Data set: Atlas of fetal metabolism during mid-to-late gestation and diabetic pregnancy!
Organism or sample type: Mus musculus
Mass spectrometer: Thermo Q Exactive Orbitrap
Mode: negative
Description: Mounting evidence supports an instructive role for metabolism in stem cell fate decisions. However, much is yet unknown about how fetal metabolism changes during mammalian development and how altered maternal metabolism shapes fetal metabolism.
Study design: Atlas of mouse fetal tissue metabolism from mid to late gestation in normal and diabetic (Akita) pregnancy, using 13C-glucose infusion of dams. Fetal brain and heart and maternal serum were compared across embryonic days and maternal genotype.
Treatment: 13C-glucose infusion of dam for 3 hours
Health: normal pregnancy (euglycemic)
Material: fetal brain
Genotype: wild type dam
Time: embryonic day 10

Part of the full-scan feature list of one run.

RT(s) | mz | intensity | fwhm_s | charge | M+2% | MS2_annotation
598 | 401.057 | 2.0e6 | 16 | 1 | 4 |
598 | 184.983 | 5.6e5 | 30 | 1 | 8 |
598 | 285.071 | 4.6e5 | 23 | 1 | - | C11H13N2O7-
601 | 166.052 | 8.8e5 | 45 | - | - |
601 | 146.044 | 5.4e5 | 17 | 1 | - |
601 | 190.034 | 4.9e5 | 17 | 1 | - |
608 | 209.028 | 1.3e6 | 23 | 1 | 1 |
608 | 88.986 | 9.6e5 | 10 | - | - |
608 | 165.038 | 5.4e5 | 23 | 1 | - |
612 | 611.140 | 9.2e6 | 17 | 1 | 10 |
612 | 305.067 | 2.4e6 | 17 | 2 | - |
612 | 709.116 | 4.6e5 | 20 | 1 | 13 |
612 | 633.123 | 4.2e5 | 20 | 1 | 9 |
618 | 88.986 | 4.3e6 | 17 | 1 | 1 |
618 | 138.969 | 3.5e5 | 10 | - | - |
625 | 96.968 | 1.9e6 | 93 | - | - |
625 | 138.969 | 1.1e6 | 14 | - | - |
625 | 166.973 | 6.7e5 | 14 | 1 | - |
628 | 96.958 | 8.2e6 | 17 | - | - |
628 | 264.941 | 7.4e5 | 14 | 1 | - |
628 | 216.907 | 5.2e5 | 14 | - | - |
628 | 194.934 | 4.9e5 | 24 | - | - |
628 | 98.954 | 4.5e5 | 17 | - | - |
628 | 174.935 | 3.6e5 | 17 | - | - |
632 | 194.925 | 9.9e6 | 17 | 1 | 9 |
639 | 288.985 | 5.4e5 | 17 | 1 | 17 |
639 | 442.014 | 3.6e5 | 24 | 1 | 10 |
642 | 173.007 | 5.4e6 | 20 | - | - |
642 | 482.957 | 3.8e6 | 20 | 1 | 15 |
642 | 129.017 | 1.8e6 | 20 | - | - |
642 | 174.010 | 1.4e6 | 20 | - | - |
642 | 504.926 | 1.2e6 | 24 | 1 | 14 |
642 | 175.014 | 1.1e6 | 20 | - | - |
642 | 251.960 | 8.5e5 | 20 | 2 | - |
642 | 130.021 | 5.9e5 | 20 | - | - |
642 | 485.967 | 3.6e5 | 20 | 1 | - |
646 | 191.018 | 2.8e7 | 37 | 1 | 16 |
646 | 111.007 | 1.1e6 | 27 | - | - |
646 | 294.991 | 3.5e5 | 27 | 1 | 16 |
655 | 166.052 | 9.9e5 | 51 | - | - |
659 | 481.973 | 8.3e5 | 24 | 1 | 7 |
659 | 251.468 | 3.8e5 | 27 | 2 | - |
665 | 304.076 | 8.6e5 | 17 | 1 | - |
676 | 117.017 | 5.9e5 | 21 | 1 | - |
683 | 166.052 | 1.0e6 | 31 | - | - |
693 | 579.022 | 3.9e5 | 18 | 1 | 21 |
697 | 129.017 | 3.5e5 | 21 | - | - |
700 | 521.979 | 3.9e5 | 28 | 1 | 11 |
718 | 116.927 | 2.3e6 | 42 | - | - |
721 | 194.904 | 1.8e6 | 52 | - | - |
732 | 166.052 | 1.0e6 | 45 | - | - |
735 | 172.956 | 3.9e5 | 38 | - | - |
739 | 145.096 | 5.7e6 | 11 | 1 | - |
742 | 237.122 | 4.9e5 | 129 | 1 | - |
742 | 169.096 | 4.3e5 | 20 | 1 | - |
742 | 319.061 | 4.3e5 | 17 | - | - |
742 | 265.055 | 3.5e5 | 20 | 1 | - |
752 | 320.060 | 3.1e7 | 16 | 1 | 4 |
752 | 302.049 | 6.6e6 | 16 | 1 | 3 |
752 | 159.525 | 1.6e6 | 16 | 2 | - |
752 | 342.041 | 1.2e6 | 23 | 1 | 4 |
752 | 240.049 | 6.3e5 | 16 | 1 | - |
752 | 641.127 | 4.3e5 | 16 | 1 | 12 |
752 | 663.110 | 3.9e5 | 16 | 1 | 10 |
752 | 216.049 | 3.3e5 | 16 | 1 | - |
778 | 173.102 | 6.3e6 | 27 | 1 | - |
778 | 195.084 | 6.3e5 | 30 | 1 | - |
778 | 131.081 | 4.5e5 | 27 | 1 | - |
788 | 172.956 | 6.0e5 | 212 | - | - |
812 | 187.118 | 6.2e5 | 27 | 1 | - |
833 | 238.890 | 7.8e5 | 28 | - | - |
847 | 166.052 | 1.1e6 | 103 | - | - |
857 | 318.856 | 5.4e5 | 25 | - | - |
907 | 96.968 | 4.0e5 | 63 | - | - |
956 | 166.052 | 1.1e6 | 195 | - | - |
998 | 94.991 | 4.8e5 | 150 | - | - |
1053 | 94.991 | 5.3e5 | 79 | - | - |
1067 | 166.052 | 9.2e5 | 30 | - | - |
1093 | 100.994 | 3.2e5 | 13 | - | - |
1096 | 80.010 | 9.6e5 | 40 | - | - |
1096 | 665.773 | 3.5e5 | 40 | 1 | - |
1100 | 188.937 | 4.7e7 | 30 | 1 | 1 |
1100 | 122.965 | 4.7e7 | 30 | 1 | 1 |
1100 | 228.930 | 4.6e7 | 27 | 1 | 2 |
1100 | 100.984 | 3.2e7 | 37 | 1 | 1 |
1100 | 294.901 | 2.3e7 | 23 | 1 | 2 |
1100 | 162.958 | 1.9e7 | 30 | 1 | 1 |
1100 | 166.955 | 1.9e7 | 30 | 1 | 1 |
1100 | 334.894 | 1.8e7 | 23 | 1 | 2 |
1100 | 400.865 | 1.6e7 | 23 | 1 | 2 |
1100 | 184.966 | 1.5e7 | 33 | 1 | 1 |
1100 | 206.948 | 1.5e7 | 27 | 1 | 1 |
1100 | 140.976 | 1.4e7 | 33 | 1 | 1 |
1100 | 312.912 | 7.2e6 | 23 | 1 | 2 |
1100 | 144.973 | 5.0e6 | 43 | 1 | 1 |
1100 | 440.857 | 4.6e6 | 23 | 1 | 3 |
1100 | 272.920 | 4.3e6 | 27 | 1 | 2 |
1100 | 347.883 | 4.0e6 | 20 | 1 | - |
1100 | 367.879 | 3.1e6 | 20 | 1 | - |
1100 | 506.828 | 2.8e6 | 20 | 1 | 3 |
1100 | 612.791 | 2.3e6 | 20 | 1 | 5 |
1100 | 277.922 | 1.8e6 | 23 | 1 | - |
1100 | 268.922 | 1.4e6 | 27 | 1 | - |
1100 | 145.981 | 1.3e6 | 30 | - | - |
1100 | 546.820 | 1.2e6 | 20 | 1 | - |
1100 | 484.846 | 1.1e6 | 20 | 1 | - |
1100 | 237.930 | 1.0e6 | 27 | - | - |
1100 | 824.719 | 9.9e5 | 33 | 1 | 5 |
1100 | 378.883 | 9.8e5 | 23 | 1 | - |
1100 | 100.000 | 7.2e5 | 34 | - | - |
1100 | 246.940 | 6.5e5 | 27 | - | - |
1100 | 356.901 | 6.2e5 | 23 | - | - |
1100 | 718.755 | 6.2e5 | 33 | 1 | - |
1100 | 343.894 | 5.4e5 | 23 | - | - |
1100 | 348.385 | 4.5e5 | 20 | 2 | - |
1100 | 930.682 | 4.5e5 | 33 | 1 | - |
1100 | 559.810 | 4.1e5 | 33 | - | - |
1100 | 82.973 | 4.0e5 | 23 | - | - |
1100 | 401.366 | 3.6e5 | 20 | - | - |
1100 | 579.805 | 3.5e5 | 33 | 1 | - |
1100 | 165.971 | 3.3e5 | 27 | - | - |
1103 | 171.958 | 4.3e6 | 30 | 1 | - |
1103 | 96.986 | 1.0e6 | 33 | - | - |
1103 | 187.953 | 5.1e5 | 27 | - | - |
1103 | 314.897 | 4.9e5 | 20 | - | - |
1103 | 253.925 | 4.6e5 | 27 | - | - |
1103 | 122.961 | 3.2e5 | 20 | - | - |
1106 | 122.980 | 3.9e5 | 27 | - | - |
1106 | 188.908 | 3.2e5 | 33 | - | - |
1110 | 355.870 | 3.5e5 | 17 | - | - |
1113 | 350.867 | 1.9e6 | 17 | 1 | 6 |
1113 | 416.839 | 1.6e6 | 17 | - | - |
1113 | 456.831 | 6.3e5 | 17 | - | - |
1113 | 522.802 | 4.1e5 | 14 | - | - |
1113 | 408.852 | 3.7e5 | 17 | - | - |
1116 | 244.904 | 5.6e6 | 24 | 1 | 7 |
1116 | 310.875 | 3.3e6 | 20 | 1 | 8 |
1116 | 288.893 | 9.3e5 | 24 | - | - |
1120 | 432.812 | 8.9e5 | 13 | - | - |
1120 | 178.932 | 5.8e5 | 34 | - | - |
1123 | 204.911 | 1.3e7 | 31 | 1 | 7 |
1123 | 72.968 | 4.4e6 | 13 | - | - |
1123 | 326.849 | 2.0e6 | 27 | 1 | 15 |
1123 | 366.841 | 9.9e5 | 20 | - | - |
1123 | 448.786 | 5.4e5 | 24 | - | - |
1123 | 187.932 | 4.2e5 | 31 | - | - |
1123 | 222.922 | 3.9e5 | 38 | - | - |
1126 | 138.939 | 1.4e7 | 38 | 1 | 7 |
1126 | 260.878 | 4.1e6 | 31 | 1 | 13 |
1126 | 200.940 | 3.0e6 | 38 | 1 | 1 |
1126 | 156.950 | 2.1e6 | 38 | - | - |
1126 | 304.867 | 1.2e6 | 31 | 1 | 14 |
1130 | 182.929 | 7.9e6 | 38 | 1 | 7 |
1130 | 72.968 | 7.1e6 | 13 | - | - |
1130 | 382.815 | 7.1e5 | 27 | - | - |
1130 | 464.760 | 5.4e5 | 27 | - | - |
1133 | 220.885 | 1.4e7 | 27 | 1 | 13 |
1133 | 276.851 | 3.4e6 | 24 | 1 | 20 |
1133 | 139.973 | 2.5e6 | 38 | - | - |
1133 | 320.841 | 2.3e6 | 24 | 1 | 20 |
1133 | 342.823 | 2.1e6 | 27 | 1 | 23 |
1133 | 358.797 | 1.4e6 | 24 | 1 | 26 |
1133 | 282.885 | 8.2e5 | 27 | 1 | 14 |
1133 | 398.789 | 6.2e5 | 24 | 1 | 30 |
1133 | 404.823 | 4.7e5 | 27 | - | - |
1133 | 480.734 | 4.2e5 | 27 | - | - |
1133 | 238.896 | 3.8e5 | 27 | - | - |
1133 | 442.778 | 3.8e5 | 24 | - | - |
1133 | 458.752 | 3.3e5 | 21 | - | - |
1137 | 116.958 | 2.9e7 | 38 | 1 | 7 |
1137 | 160.947 | 1.1e7 | 38 | 1 | 7 |
1137 | 198.903 | 9.3e6 | 27 | 1 | 15 |
1137 | 236.859 | 7.8e6 | 24 | 1 | 20 |
1137 | 154.913 | 6.5e6 | 27 | 1 | 13 |
1137 | 95.984 | 2.3e6 | 38 | - | - |
1137 | 216.914 | 1.5e6 | 31 | 1 | 15 |
1137 | 336.815 | 1.5e6 | 24 | 1 | 26 |
1137 | 298.859 | 1.2e6 | 24 | 1 | 20 |
1137 | 260.904 | 9.8e5 | 27 | 1 | 16 |
1137 | 292.825 | 7.7e5 | 24 | - | - |
1137 | 420.797 | 7.0e5 | 24 | 1 | 27 |
1137 | 172.924 | 5.5e5 | 31 | - | - |
1137 | 254.870 | 5.3e5 | 27 | - | - |
1137 | 74.966 | 5.2e5 | 38 | - | - |
1137 | 436.770 | 4.0e5 | 24 | - | - |
1137 | 374.770 | 3.4e5 | 24 | - | - |
1140 | 72.968 | 7.1e6 | 20 | - | - |
1144 | 94.991 | 3.7e5 | 67 | - | - |
1154 | 72.968 | 3.8e6 | 14 | - | - |
1171 | 72.968 | 2.2e6 | 24 | - | - |
1182 | 94.991 | 5.0e5 | 38 | - | - |
1217 | 94.991 | 6.1e5 | 36 | - | - |
1245 | 94.991 | 6.1e5 | 28 | - | - |
1277 | 94.991 | 6.3e5 | 46 | - | - |
1323 | 94.991 | 6.4e5 | 38 | - | - |
1368 | 116.927 | 3.2e5 | 20 | - | - |
1371 | 283.262 | 9.9e5 | 26 | 1 | 2 |
1378 | 94.979 | 1.8e6 | 40 | - | - |
1378 | 172.956 | 7.9e5 | 30 | - | - |
1412 | 94.979 | 1.7e6 | 32 | - | - |
1434 | 135.943 | 9.1e5 | 126 | 1 | 37 |
1438 | 94.979 | 1.6e6 | 40 | - | - |
1452 | 75.007 | 4.3e5 | 119 | - | - |
1524 | 94.979 | 1.1e6 | 32 | - | - |
1538 | 128.995 | 3.5e5 | 117 | - | - |
1587 | 128.995 | 3.3e5 | 18 | - | - |
1622 | 128.995 | 3.5e5 | 38 | - | - |
